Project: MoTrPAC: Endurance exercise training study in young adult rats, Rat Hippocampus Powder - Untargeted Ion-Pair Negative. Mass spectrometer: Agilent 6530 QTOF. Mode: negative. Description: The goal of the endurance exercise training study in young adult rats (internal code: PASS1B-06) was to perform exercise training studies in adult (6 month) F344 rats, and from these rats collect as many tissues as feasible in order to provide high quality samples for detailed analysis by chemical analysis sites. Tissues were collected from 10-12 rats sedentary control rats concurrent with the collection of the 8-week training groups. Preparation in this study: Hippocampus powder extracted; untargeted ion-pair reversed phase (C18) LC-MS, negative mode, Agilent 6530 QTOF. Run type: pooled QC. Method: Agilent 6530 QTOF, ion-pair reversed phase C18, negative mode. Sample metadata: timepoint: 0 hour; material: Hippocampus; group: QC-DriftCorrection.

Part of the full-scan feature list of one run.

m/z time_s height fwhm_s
832.547 1024 9.9e2 11
898.623 1024 9.7e2 13
947.968 1025 2.4e3 11
957.473 1025 1.4e3 15
958.481 1025 1.1e3 11
668.402 1025 1.1e3 7
510.256 1026 2.1e3 12
957.638 1026 1.5e3 22
859.546 1026 1.1e3 13
615.535 1027 3.3e3 6
394.258 1027 2.9e3 10
564.345 1027 2.1e3 7
593.552 1027 2.0e3 7
937.977 1027 1.7e3 10
890.526 1027 8.9e2 16
958.965 1028 1.6e3 13
395.262 1028 1.3e3 6
473.285 1028 1.2e3 11
882.520 1028 1.1e3 15
697.538 1028 1.0e3 6
915.579 1028 8.8e2 17
977.912 1029 2.8e3 9
918.480 1029 1.8e3 7
1180.001 1029 1.6e3 10
565.348 1029 1.4e3 6
476.262 1029 1.3e3 5
572.314 1029 1.3e3 11
1066.031 1029 1.2e3 12
854.577 1029 1.0e3 14
810.493 1029 1.0e3 5
880.522 1029 9.4e2 4
1137.513 1030 3.5e3 9
1105.037 1030 2.8e3 11
463.289 1030 1.3e3 10
1115.017 1031 1.8e3 5
957.622 1032 2.0e3 6
858.559 1032 9.6e2 6
1158.510 1032 9.3e2 6
1076.028 1033 2.7e3 17
962.550 1033 1.2e3 6
